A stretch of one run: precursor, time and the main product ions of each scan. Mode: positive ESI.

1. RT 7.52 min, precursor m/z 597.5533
301.1745 : 218; 308.2355 : 249; 326.8771 : 195; 327.2333 : 226; 339.1750 : 284; 415.3925 : 235; 426.2046 : 231; 433.1833 : 195; 466.2311 : 280; 475.2083 : 222; 478.2625 : 253; 503.2356 : 266; 504.2501 : 253; 506.2707 : 204; 521.2501 : 635; 529.3793 : 200; 531.2534 : 240; 553.2770 : 999; 554.2811 : 568; 569.1075 : 222; 595.2835 : 426; 595.3799 : 266

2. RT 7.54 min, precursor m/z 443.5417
142.9485 : 762; 152.9448 : 603; 156.0188 : 650; 169.1015 : 666; 174.0324 : 603; 220.9359 : 777; 238.9637 : 999; 267.1356 : 618; 282.2111 : 587; 306.8989 : 587; 325.1668 : 635; 330.8968 : 603; 335.1888 : 555; 342.1091 : 698; 373.2450 : 809; 386.2142 : 762; 397.2288 : 698; 400.1370 : 603; 406.1175 : 555; 407.2129 : 682; 441.2619 : 714; 441.7562 : 793

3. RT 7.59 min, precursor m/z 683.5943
141.0850 : 274; 167.1308 : 226; 175.1263 : 206; 219.1006 : 274; 238.1036 : 226; 303.8917 : 221; 310.9071 : 206; 320.1921 : 216; 325.1351 : 216; 361.1895 : 202; 413.1171 : 211; 419.4583 : 245; 533.2166 : 274; 569.2682 : 226; 581.4304 : 245; 582.2455 : 999; 583.2604 : 581; 594.2579 : 221; 596.2679 : 221; 641.7247 : 235; 664.3123 : 235; 680.9259 : 485

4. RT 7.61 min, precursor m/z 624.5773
158.9581 : 118; 226.9481 : 107; 465.2248 : 106; 488.2177 : 77; 490.2222 : 77; 492.2805 : 101; 501.2266 : 124; 502.2368 : 77; 503.2378 : 141; 520.2665 : 143; 522.2531 : 118; 530.2508 : 104; 535.2641 : 77; 537.2807 : 135; 546.2392 : 101; 547.2543 : 190; 548.2698 : 158; 588.2540 : 82; 606.2720 : 999; 607.2724 : 562; 608.2742 : 76; 622.2686 : 96

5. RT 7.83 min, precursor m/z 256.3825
111.0437 : 550; 130.1184 : 579; 135.0186 : 666; 143.1414 : 680; 144.0523 : 565; 158.1537 : 594; 168.1406 : 579; 168.1767 : 651; 169.1975 : 623; 185.1451 : 999; 187.9825 : 579; 197.9710 : 565; 206.0217 : 825; 213.8923 : 623; 213.9214 : 550; 215.1600 : 594; 215.9663 : 623; 229.0480 : 782; 230.9823 : 521; 234.1137 : 680; 234.8846 : 550; 235.1713 : 651

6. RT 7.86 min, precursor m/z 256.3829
101.9454 : 696; 116.1028 : 856; 122.9258 : 714; 125.9647 : 821; 127.9643 : 696; 138.9658 : 732; 143.8755 : 624; 145.0713 : 749; 171.9024 : 624; 173.1438 : 785; 174.1322 : 696; 195.9073 : 839; 200.1521 : 714; 206.9222 : 803; 210.9804 : 678; 230.9398 : 642; 233.0461 : 999; 233.8968 : 642; 237.1770 : 732; 238.2293 : 821; 239.9645 : 856; 246.9998 : 732

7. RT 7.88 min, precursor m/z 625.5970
180.0796 : 111; 203.0481 : 109; 340.1877 : 115; 424.9041 : 159; 478.1893 : 122; 479.2474 : 549; 480.2404 : 137; 492.2504 : 115; 494.2593 : 239; 533.2545 : 193; 537.2466 : 174; 549.2612 : 156; 551.2535 : 328; 552.2738 : 999; 553.2759 : 486; 554.2805 : 139; 555.2761 : 161; 565.2816 : 354; 566.2822 : 202; 567.2839 : 187; 623.1758 : 119; 623.3695 : 143

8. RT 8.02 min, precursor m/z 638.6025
218.9645 : 95; 226.9487 : 115; 236.9775 : 95; 478.2289 : 126; 487.2003 : 108; 488.2126 : 115; 502.2238 : 125; 503.2337 : 148; 504.2486 : 228; 518.2571 : 153; 520.2661 : 116; 532.2569 : 115; 535.8211 : 95; 546.2476 : 192; 547.2553 : 279; 548.2628 : 95; 606.3807 : 94; 607.1600 : 98; 620.2858 : 999; 621.2877 : 507; 622.3033 : 139; 636.3762 : 107

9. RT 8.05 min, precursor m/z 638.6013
465.2298 : 77; 466.2232 : 72; 475.2143 : 80; 487.2100 : 132; 501.2249 : 313; 502.2344 : 79; 503.2474 : 115; 504.2454 : 69; 518.2556 : 57; 519.2721 : 54; 521.2753 : 72; 530.2556 : 185; 531.2589 : 76; 532.2545 : 60; 539.2306 : 53; 546.2507 : 92; 547.2543 : 139; 548.2567 : 90; 620.2856 : 999; 621.2911 : 331; 622.2931 : 117; 623.2804 : 49

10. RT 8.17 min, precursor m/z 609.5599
460.2200 : 251; 476.2169 : 408; 485.2302 : 214; 486.2080 : 245; 494.2677 : 314; 501.2377 : 242; 503.2443 : 258; 504.2505 : 236; 505.2509 : 236; 515.2452 : 267; 521.2241 : 226; 521.2573 : 207; 522.2557 : 239; 531.2428 : 434; 549.2454 : 342; 550.2528 : 999; 551.2588 : 339; 559.2329 : 408; 560.2329 : 273; 578.2662 : 229; 591.2630 : 421; 592.2585 : 201

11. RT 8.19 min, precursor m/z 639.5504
288.9138 : 211; 479.2063 : 163; 480.2108 : 156; 481.2208 : 249; 493.2221 : 166; 505.1869 : 156; 507.1951 : 195; 517.2203 : 230; 521.2244 : 300; 535.2346 : 172; 537.2224 : 338; 552.2321 : 999; 553.2377 : 303; 563.2311 : 367; 566.2508 : 319; 573.7821 : 163; 574.2159 : 176; 579.2336 : 300; 580.2240 : 185; 581.2318 : 182; 595.2974 : 204; 606.2872 : 214

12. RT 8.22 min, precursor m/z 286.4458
144.0969 : 886; 171.0288 : 999; 182.0947 : 954; 201.0840 : 931; 220.9442 : 931; 259.0630 : 908; 284.2880 : 545; 284.3365 : 817

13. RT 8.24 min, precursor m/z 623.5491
431.2189 : 85; 446.2419 : 83; 474.2374 : 75; 477.2244 : 188; 478.2280 : 188; 491.2043 : 990; 492.2101 : 392; 493.2088 : 79; 501.2286 : 112; 502.2316 : 161; 519.2372 : 192; 520.2380 : 99; 521.2133 : 113; 522.2250 : 78; 536.2428 : 999; 537.2387 : 347; 538.2421 : 114; 551.2595 : 96; 552.2714 : 71; 563.2264 : 280; 564.2325 : 185; 621.2349 : 76

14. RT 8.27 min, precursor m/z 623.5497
362.9207 : 89; 433.2376 : 128; 461.2301 : 100; 477.2272 : 383; 478.2301 : 180; 479.2345 : 126; 491.2043 : 999; 492.2067 : 420; 493.2500 : 146; 501.2265 : 155; 504.2157 : 96; 521.2212 : 109; 525.2524 : 109; 536.2411 : 817; 537.2436 : 427; 538.2521 : 97; 539.2454 : 93; 551.2654 : 106; 563.2252 : 338; 564.2339 : 176; 621.2325 : 114; 621.4136 : 101

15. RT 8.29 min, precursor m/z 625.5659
288.9190 : 91; 421.2339 : 130; 451.2117 : 221; 465.2268 : 183; 466.2345 : 220; 467.2349 : 117; 493.2595 : 192; 503.2428 : 162; 505.2469 : 94; 521.2527 : 158; 522.2581 : 110; 523.2289 : 110; 536.2422 : 149; 537.2468 : 179; 538.2545 : 386; 539.2576 : 205; 547.2330 : 103; 565.2449 : 224; 566.2459 : 104; 581.2804 : 98; 607.2566 : 101; 623.2496 : 999

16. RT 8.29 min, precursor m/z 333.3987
107.0886 : 581; 158.9241 : 418; 218.8749 : 616; 232.9350 : 523; 264.9270 : 476; 273.1314 : 999; 273.8455 : 558; 287.9100 : 511; 297.1116 : 511; 318.6567 : 500

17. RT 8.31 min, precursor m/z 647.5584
158.9683 : 477; 227.9541 : 320; 250.2197 : 294; 271.1716 : 359; 304.9269 : 333; 319.1503 : 294; 319.1788 : 333; 321.2403 : 333; 351.2460 : 300; 430.9093 : 431; 499.2493 : 914; 515.2417 : 346; 516.2455 : 320; 521.2523 : 999; 522.2580 : 470; 543.2406 : 933; 544.2411 : 307; 571.2275 : 405; 603.2585 : 581; 614.7989 : 300; 626.2810 : 326; 634.3127 : 816

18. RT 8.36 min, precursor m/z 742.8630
107.9636 : 306; 137.0553 : 289; 142.1187 : 248; 150.9965 : 272; 220.0248 : 237; 226.9535 : 503; 276.0994 : 243; 279.2259 : 231; 323.2305 : 272; 355.0982 : 248; 377.8702 : 289; 401.8083 : 277; 425.1513 : 243; 529.1475 : 312; 566.4722 : 999; 567.4760 : 514; 582.8042 : 231; 610.1616 : 248; 696.1299 : 266; 710.4348 : 231; 715.7961 : 237; 740.4915 : 237

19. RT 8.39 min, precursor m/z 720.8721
177.1716 : 68; 187.0765 : 98; 226.9487 : 75; 236.2321 : 119; 254.2487 : 227; 255.2528 : 86; 273.2575 : 91; 276.2381 : 73; 391.2295 : 94; 442.2389 : 68; 508.4676 : 525; 509.4786 : 137; 510.5170 : 73; 512.8747 : 69; 526.4810 : 444; 527.4850 : 243; 544.4911 : 999; 545.5016 : 171; 702.5167 : 234; 703.5181 : 77; 704.5176 : 77; 705.5280 : 95

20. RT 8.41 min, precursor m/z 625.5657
107.9677 : 182; 288.9208 : 168; 309.1812 : 189; 422.8814 : 151; 451.2177 : 165; 466.2578 : 206; 477.1812 : 151; 487.2419 : 192; 493.1380 : 161; 493.3147 : 185; 493.8142 : 196; 494.2558 : 199; 503.9693 : 168; 504.2507 : 182; 538.2573 : 233; 539.2621 : 230; 547.2368 : 168; 548.2352 : 216; 560.2277 : 161; 583.0154 : 161; 607.2651 : 161; 623.2492 : 999

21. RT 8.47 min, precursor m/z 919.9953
120.9982 : 788; 158.9622 : 807; 226.9499 : 500; 288.9077 : 864; 395.8881 : 749; 424.9005 : 845; 440.8767 : 826; 474.9418 : 999; 490.8570 : 922; 532.2377 : 807; 553.2606 : 845; 583.8671 : 749; 591.2610 : 826; 626.2307 : 922; 657.9673 : 884; 682.9227 : 711; 702.8721 : 845; 746.8972 : 903; 789.9901 : 519; 815.4336 : 807; 905.5092 : 749

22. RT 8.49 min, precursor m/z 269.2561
130.0676 : 122; 131.0406 : 80; 132.0401 : 82; 181.0786 : 85; 193.0784 : 100; 196.1010 : 95; 202.0947 : 191; 203.1085 : 259; 209.1057 : 308; 210.1129 : 125; 216.1131 : 135; 217.1225 : 414; 222.0925 : 90; 224.1284 : 87; 230.1120 : 318; 231.1167 : 82; 239.1149 : 999; 240.1196 : 104; 247.1321 : 103; 251.1161 : 902; 260.1207 : 665; 261.1307 : 138

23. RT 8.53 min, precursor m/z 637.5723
226.9500 : 79; 446.2420 : 92; 448.2558 : 84; 477.2278 : 227; 478.2281 : 97; 479.2357 : 99; 491.2067 : 906; 492.2073 : 376; 493.2146 : 104; 501.2260 : 156; 502.2299 : 113; 503.2124 : 84; 519.2350 : 128; 520.2451 : 85; 524.2347 : 95; 536.2399 : 999; 537.2419 : 445; 546.2391 : 81; 563.2256 : 229; 564.2341 : 91; 565.2535 : 111; 566.2285 : 80

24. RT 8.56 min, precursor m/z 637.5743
446.2434 : 65; 475.2468 : 71; 477.2256 : 214; 478.2324 : 122; 491.2060 : 862; 492.2108 : 325; 493.2522 : 65; 501.2274 : 112; 502.2305 : 109; 503.2281 : 71; 504.2066 : 66; 518.2281 : 60; 519.2362 : 171; 520.2388 : 65; 521.2139 : 67; 536.2397 : 999; 537.2451 : 315; 538.2481 : 118; 563.2275 : 229; 564.2315 : 128; 565.2788 : 56; 593.2671 : 51

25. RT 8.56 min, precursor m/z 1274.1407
637.2653 : 999; 638.2680 : 344; 639.2718 : 152

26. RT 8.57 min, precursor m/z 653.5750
273.1045 : 162; 424.8954 : 181; 481.2253 : 295; 489.1999 : 170; 493.2190 : 369; 507.2009 : 195; 508.2126 : 254; 517.2208 : 251; 519.2372 : 214; 534.2217 : 203; 536.2305 : 450; 541.2098 : 184; 544.2321 : 188; 545.2213 : 210; 551.2638 : 173; 552.2340 : 999; 553.2430 : 711; 553.3400 : 166; 556.2448 : 166; 579.2141 : 262; 580.2213 : 236; 593.2411 : 214

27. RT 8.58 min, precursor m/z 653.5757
226.9541 : 151; 353.2353 : 108; 463.2196 : 140; 491.2274 : 112; 508.2388 : 142; 519.1865 : 121; 535.2409 : 248; 552.2303 : 999; 553.2386 : 560; 553.7277 : 112; 554.2346 : 155; 554.5660 : 103; 559.2664 : 112; 561.2109 : 125; 563.2220 : 123; 579.2184 : 338; 580.2188 : 166; 581.2314 : 181; 607.2575 : 112; 635.2505 : 185; 650.4331 : 110; 651.3049 : 131

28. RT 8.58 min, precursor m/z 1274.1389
226.9474 : 98; 325.2459 : 57; 367.1273 : 74; 501.2188 : 80; 536.2443 : 59; 565.2747 : 59; 637.2642 : 999; 638.2656 : 596; 639.2767 : 126; 641.2776 : 75; 641.9235 : 62; 657.2535 : 80; 855.6451 : 82; 920.9923 : 93; 991.2545 : 84; 1027.5325 : 71; 1031.6888 : 72; 1155.3719 : 89; 1205.4716 : 69; 1215.4540 : 80; 1253.6104 : 71; 1258.6879 : 67

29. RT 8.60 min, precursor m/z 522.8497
108.0912 : 731; 161.0576 : 746; 188.1165 : 686; 251.1261 : 776; 253.8768 : 627; 256.8976 : 716; 275.7772 : 761; 275.8929 : 642; 327.9247 : 716; 331.1864 : 627; 394.2084 : 656; 417.8043 : 642; 425.8014 : 596; 442.0692 : 627; 453.8352 : 611; 455.2224 : 656; 464.9745 : 701; 471.2598 : 686; 480.1169 : 627; 498.2829 : 627; 513.2236 : 627; 521.2769 : 999

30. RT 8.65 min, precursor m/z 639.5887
337.0189 : 192; 420.2265 : 214; 451.2086 : 249; 452.2278 : 413; 465.2208 : 382; 466.2352 : 577; 491.2054 : 432; 493.2546 : 290; 502.2347 : 246; 505.2259 : 369; 521.2615 : 312; 524.2349 : 224; 536.2449 : 236; 538.2545 : 486; 539.2547 : 208; 547.2357 : 239; 549.2150 : 274; 549.2525 : 189; 565.2366 : 454; 566.2502 : 385; 637.2691 : 999; 637.4069 : 199

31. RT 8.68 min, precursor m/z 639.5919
451.2102 : 391; 452.2155 : 183; 465.2292 : 340; 466.2331 : 433; 467.2360 : 111; 492.2132 : 145; 493.2562 : 342; 494.2636 : 206; 495.2637 : 115; 503.2417 : 208; 504.2448 : 167; 521.2523 : 369; 522.2551 : 177; 523.2353 : 217; 537.2474 : 272; 538.2549 : 999; 539.2609 : 297; 547.2336 : 143; 548.2340 : 113; 565.2418 : 602; 566.2453 : 305; 637.2640 : 619

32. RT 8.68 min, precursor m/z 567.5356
120.0601 : 400; 158.9663 : 400; 230.9219 : 391; 256.1327 : 433; 298.3152 : 474; 304.9188 : 449; 362.9218 : 624; 448.2294 : 424; 453.2291 : 424; 480.2432 : 416; 508.2363 : 691; 523.2703 : 799; 524.2708 : 674; 533.3543 : 383; 535.2382 : 416; 549.2423 : 458; 550.2498 : 658; 552.2328 : 999; 553.2335 : 491; 554.2665 : 383; 565.2517 : 766; 565.5181 : 383

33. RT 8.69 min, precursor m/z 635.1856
451.2084 : 57; 465.2282 : 53; 466.2337 : 177; 477.2586 : 73; 479.2420 : 50; 492.2142 : 116; 493.2579 : 110; 503.2430 : 193; 504.2480 : 46; 521.2534 : 329; 526.2529 : 75; 537.2468 : 145; 538.2565 : 999; 539.2603 : 133; 547.2318 : 110; 565.2435 : 712; 566.2502 : 213; 595.2873 : 176; 596.2919 : 48; 611.2461 : 50; 621.2679 : 156; 622.2700 : 48

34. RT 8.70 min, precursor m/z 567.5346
90.9740 : 409; 158.9632 : 809; 226.1186 : 371; 226.9495 : 942; 229.1084 : 381; 290.3448 : 400; 314.8733 : 390; 371.2256 : 381; 376.1643 : 390; 491.2444 : 552; 492.2502 : 400; 493.2299 : 495; 494.2250 : 381; 495.2678 : 381; 496.2375 : 381; 508.2432 : 999; 509.2609 : 390; 523.2666 : 742; 538.2679 : 552; 539.2646 : 485; 552.2397 : 571; 553.2382 : 876

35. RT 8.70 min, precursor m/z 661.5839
185.0400 : 200; 288.9191 : 436; 310.9348 : 204; 382.1969 : 263; 443.2287 : 336; 449.2225 : 282; 471.2500 : 218; 498.2041 : 263; 503.2547 : 213; 515.2416 : 595; 521.2521 : 999; 521.3467 : 209; 524.2083 : 213; 543.0527 : 213; 543.2307 : 509; 544.2394 : 404; 571.2415 : 372; 599.2697 : 241; 617.2679 : 468; 618.2802 : 313; 624.0771 : 204; 659.3061 : 336

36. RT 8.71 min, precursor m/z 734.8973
149.1324 : 97; 226.9811 : 89; 233.2166 : 96; 239.2503 : 105; 250.2494 : 276; 251.2491 : 84; 254.2462 : 117; 268.2610 : 251; 269.2651 : 130; 272.2551 : 122; 286.2697 : 230; 504.4756 : 133; 522.4860 : 999; 523.4895 : 451; 524.2767 : 91; 540.5000 : 558; 541.5016 : 263; 542.4972 : 105; 558.5106 : 518; 559.5159 : 225; 716.5246 : 196; 718.5522 : 89

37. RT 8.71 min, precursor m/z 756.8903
250.2535 : 85; 295.3159 : 111; 307.9422 : 87; 334.2678 : 87; 416.0938 : 111; 420.6602 : 101; 486.8597 : 99; 509.2736 : 97; 522.4832 : 85; 534.8030 : 83; 542.8163 : 92; 562.4748 : 97; 580.4872 : 999; 581.4922 : 295; 593.7703 : 92; 621.2619 : 83; 639.9285 : 90; 643.6890 : 83; 672.4858 : 94; 749.9021 : 94; 753.5572 : 117; 754.5024 : 143

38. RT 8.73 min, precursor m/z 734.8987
226.9481 : 82; 250.2501 : 126; 251.2544 : 80; 254.2407 : 63; 268.2590 : 175; 272.2570 : 135; 286.2730 : 63; 342.2948 : 69; 430.9039 : 64; 495.5996 : 67; 522.4864 : 654; 523.4857 : 210; 524.4940 : 92; 540.4979 : 620; 541.5023 : 331; 542.5012 : 139; 558.5084 : 999; 559.5092 : 473; 560.5134 : 144; 716.5272 : 403; 717.5262 : 151; 718.5408 : 106

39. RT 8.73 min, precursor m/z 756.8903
143.0755 : 103; 152.0709 : 109; 158.9611 : 114; 175.1900 : 103; 226.9471 : 111; 326.2622 : 114; 395.3313 : 114; 460.1134 : 129; 524.1492 : 124; 575.2506 : 129; 577.2232 : 119; 580.4863 : 999; 581.3897 : 109; 581.4902 : 336; 582.4974 : 168; 582.5465 : 168; 583.5746 : 119; 603.1747 : 111; 659.7606 : 109; 685.4058 : 109; 753.2570 : 111; 754.4862 : 132

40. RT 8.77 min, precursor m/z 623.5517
158.9622 : 423; 434.8984 : 225; 464.2365 : 234; 467.2394 : 252; 475.2460 : 234; 477.2208 : 310; 489.1883 : 225; 492.2124 : 558; 497.8297 : 230; 501.2181 : 351; 518.2233 : 293; 519.2356 : 482; 520.2399 : 306; 521.2010 : 288; 536.2376 : 999; 537.2451 : 373; 538.2495 : 347; 563.2867 : 225; 591.8756 : 238; 605.2376 : 508; 621.2866 : 347; 621.7835 : 230

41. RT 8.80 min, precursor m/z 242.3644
140.1208 : 506; 141.9947 : 577; 149.1239 : 633; 155.9651 : 619; 165.0441 : 506; 165.1004 : 563; 167.0388 : 493; 181.0668 : 493; 189.0239 : 690; 196.2118 : 788; 197.0544 : 577; 201.0180 : 886; 209.0961 : 901; 210.2275 : 999; 222.0502 : 704; 239.0567 : 633; 240.1624 : 577

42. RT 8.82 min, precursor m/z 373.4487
185.8773 : 609; 197.0235 : 577; 251.1136 : 999; 270.8661 : 593; 280.2628 : 656; 311.1924 : 718; 326.3377 : 609; 355.2914 : 749; 357.1465 : 765; 371.1692 : 936; 371.3292 : 577

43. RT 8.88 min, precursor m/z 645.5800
223.1222 : 179; 226.9477 : 334; 240.8941 : 192; 335.0877 : 188; 484.2077 : 212; 511.1805 : 204; 523.2061 : 208; 532.2537 : 290; 533.2589 : 245; 537.2233 : 999; 538.2247 : 387; 539.2363 : 183; 554.2413 : 183; 556.2426 : 257; 581.2104 : 595; 582.2197 : 628; 614.3890 : 212; 620.2986 : 245; 627.2612 : 183; 628.2557 : 285; 642.2578 : 236; 643.8017 : 188

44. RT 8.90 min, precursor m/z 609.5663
354.2426 : 45; 421.2347 : 65; 435.2125 : 92; 436.2275 : 85; 449.2453 : 53; 463.2087 : 188; 477.2260 : 305; 478.2303 : 258; 479.2423 : 60; 492.2499 : 82; 521.2151 : 188; 522.2194 : 53; 531.2327 : 55; 533.2485 : 85; 534.2520 : 69; 535.2345 : 147; 536.2429 : 85; 537.2394 : 87; 550.2585 : 999; 551.2603 : 363; 552.2668 : 170; 591.2612 : 53

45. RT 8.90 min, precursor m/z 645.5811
158.9639 : 181; 165.1235 : 95; 221.1322 : 95; 470.2481 : 104; 499.2038 : 144; 500.2303 : 116; 508.2019 : 104; 522.9755 : 97; 527.2477 : 179; 535.2873 : 106; 537.2234 : 999; 538.2324 : 392; 539.2363 : 158; 555.2397 : 211; 556.1801 : 95; 581.2189 : 280; 583.2253 : 97; 583.2667 : 95; 601.2759 : 201; 618.7611 : 108; 627.2584 : 286; 643.2158 : 146

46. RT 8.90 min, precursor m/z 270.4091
58.0833 : 859; 131.9117 : 900; 135.1166 : 919; 141.0717 : 939; 209.1587 : 999; 228.1341 : 740; 254.2833 : 759; 255.0549 : 919

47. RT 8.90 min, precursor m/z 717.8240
227.2034 : 552; 227.9658 : 641; 298.0961 : 761; 379.0572 : 835; 391.0787 : 641; 391.2204 : 567; 415.7984 : 641; 424.8860 : 627; 447.9170 : 537; 468.2420 : 686; 487.3562 : 582; 517.1221 : 597; 518.8157 : 627; 526.2385 : 582; 557.1894 : 537; 558.2231 : 641; 626.2524 : 656; 649.3972 : 597; 654.1976 : 597; 668.2647 : 999; 669.2399 : 597; 715.3304 : 656

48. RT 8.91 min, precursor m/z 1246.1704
158.9589 : 68; 226.9495 : 132; 437.1979 : 78; 474.6793 : 61; 528.9213 : 64; 566.1158 : 54; 567.1578 : 64; 606.2691 : 135; 623.2849 : 999; 624.2878 : 412; 625.2836 : 138; 629.2485 : 56; 733.1721 : 56; 735.2748 : 65; 851.6237 : 64; 852.1405 : 65; 922.5706 : 71; 1125.9941 : 57; 1153.5148 : 56

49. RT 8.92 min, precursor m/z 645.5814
226.9461 : 139; 252.1174 : 160; 263.1156 : 129; 263.2447 : 129; 288.9201 : 142; 446.9064 : 126; 449.2608 : 142; 475.0386 : 136; 498.0835 : 148; 500.1995 : 126; 503.2034 : 139; 507.9592 : 136; 522.2562 : 133; 537.2190 : 999; 554.2345 : 133; 555.2367 : 170; 557.2216 : 142; 581.2101 : 228; 602.4294 : 166; 607.4290 : 170; 634.5897 : 151; 643.2352 : 160

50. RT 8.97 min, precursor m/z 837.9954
226.9515 : 999; 243.0977 : 428; 268.1227 : 476; 292.9122 : 419; 362.9196 : 438; 392.8553 : 419; 410.9317 : 400; 430.9319 : 400; 439.1590 : 419; 463.8820 : 400; 488.8683 : 447; 518.8428 : 400; 566.9005 : 818; 610.8181 : 514; 687.5129 : 400; 702.8667 : 400; 721.2495 : 409; 750.4865 : 447; 757.4032 : 409; 791.5554 : 457; 795.0637 : 618; 817.6296 : 419

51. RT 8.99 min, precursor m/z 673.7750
111.0069 : 605; 262.9254 : 787; 340.2867 : 711; 388.1252 : 666; 402.8963 : 605; 437.9255 : 651; 453.8784 : 696; 467.9147 : 681; 498.9141 : 787; 515.3408 : 999; 534.2565 : 590; 540.9043 : 590; 620.7869 : 621; 633.1626 : 621; 640.4381 : 832; 643.9122 : 756; 647.7653 : 666; 662.1607 : 590; 669.9661 : 621; 670.4606 : 621; 670.5018 : 621; 671.3780 : 651

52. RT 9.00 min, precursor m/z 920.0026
158.9638 : 659; 200.9560 : 450; 226.9468 : 999; 314.2668 : 450; 362.9234 : 494; 363.9210 : 527; 370.2377 : 428; 373.2570 : 428; 461.2501 : 483; 529.1042 : 461; 550.2504 : 549; 560.2604 : 472; 565.9595 : 450; 584.9751 : 428; 591.2695 : 483; 593.2817 : 461; 644.2505 : 549; 660.2881 : 461; 674.3199 : 439; 679.0092 : 505; 753.7988 : 450; 839.4272 : 439

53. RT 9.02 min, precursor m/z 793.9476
132.9925 : 555; 158.9814 : 555; 226.9490 : 999; 228.9522 : 680; 288.9231 : 569; 318.9650 : 680; 360.3352 : 666; 362.9196 : 888; 433.8545 : 805; 465.2199 : 569; 567.1719 : 805; 578.4293 : 777; 583.8351 : 597; 584.2294 : 610; 593.0733 : 583; 625.1124 : 735; 634.3497 : 583; 724.2932 : 735; 728.7983 : 597; 759.9900 : 722; 760.5880 : 624; 789.3177 : 583

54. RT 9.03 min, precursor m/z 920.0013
175.9522 : 460; 226.9523 : 999; 263.1190 : 431; 349.0264 : 401; 352.0252 : 382; 362.9309 : 372; 391.2202 : 362; 443.0788 : 421; 539.7988 : 372; 566.8920 : 392; 592.2354 : 362; 592.2692 : 578; 594.2562 : 372; 624.2720 : 392; 627.2136 : 470; 633.4730 : 362; 667.2650 : 353; 680.3215 : 382; 854.8782 : 421; 871.3157 : 362; 886.8962 : 470; 894.3424 : 362

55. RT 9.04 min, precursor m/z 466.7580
109.9320 : 634; 187.0813 : 618; 211.1085 : 571; 242.2962 : 904; 270.3264 : 729; 273.8547 : 634; 331.2196 : 571; 338.9044 : 713; 363.8603 : 729; 371.9243 : 666; 385.9996 : 634; 387.7961 : 999; 390.6931 : 586; 401.1649 : 634; 428.1211 : 666; 445.1041 : 682; 462.3276 : 603; 463.7920 : 713; 464.2740 : 841; 464.3921 : 682; 465.1857 : 634

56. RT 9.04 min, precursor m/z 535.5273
128.9531 : 341; 330.9119 : 366; 385.1908 : 366; 396.9120 : 366; 399.7554 : 350; 433.2372 : 325; 435.2511 : 508; 436.2521 : 358; 447.2287 : 366; 448.2258 : 666; 460.2422 : 333; 463.2770 : 625; 492.2661 : 350; 498.2706 : 383; 505.2536 : 366; 507.2756 : 941; 508.2676 : 533; 509.2745 : 516; 519.2735 : 416; 533.2498 : 999; 533.3141 : 524; 533.4424 : 416

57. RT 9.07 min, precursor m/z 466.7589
130.9652 : 867; 191.0650 : 848; 220.1010 : 754; 242.2834 : 867; 244.9879 : 867; 252.8673 : 716; 265.0335 : 754; 289.2956 : 698; 293.1631 : 698; 327.2198 : 679; 329.1266 : 679; 330.9086 : 716; 357.1549 : 999; 406.1704 : 754; 419.0265 : 735; 425.1378 : 735; 430.7935 : 848; 453.2264 : 830; 455.1940 : 660; 463.2870 : 792; 464.2339 : 679

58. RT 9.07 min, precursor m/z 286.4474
95.0847 : 214; 111.1203 : 178; 203.1737 : 174; 209.9337 : 250; 220.9354 : 223; 258.2459 : 165; 258.9979 : 223; 268.2957 : 219; 284.2919 : 999; 284.3344 : 152

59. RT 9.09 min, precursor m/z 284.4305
116.1149 : 618; 156.1348 : 634; 181.1157 : 603; 200.0889 : 634; 212.9751 : 698; 243.8841 : 730; 256.2552 : 777; 261.9336 : 698; 268.2964 : 856; 268.3224 : 888; 277.1251 : 999; 280.1209 : 650

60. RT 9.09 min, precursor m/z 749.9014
111.1143 : 424; 226.2454 : 424; 226.9485 : 404; 254.2429 : 404; 256.2552 : 414; 288.9207 : 414; 403.1494 : 414; 419.1864 : 394; 422.8936 : 434; 466.5315 : 454; 494.5745 : 464; 498.8365 : 394; 521.2132 : 424; 537.5061 : 999; 549.2540 : 434; 572.5167 : 616; 610.1712 : 424; 618.7631 : 404; 619.2532 : 505; 627.2009 : 424; 641.3924 : 394; 746.8524 : 464

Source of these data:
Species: Cyanobacteria
Instrument: maXis
Preparation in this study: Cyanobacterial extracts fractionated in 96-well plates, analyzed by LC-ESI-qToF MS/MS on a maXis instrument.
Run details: method: LC-ESI-qToF MS/MS, maXis
Data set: Cyanobacteria
Repository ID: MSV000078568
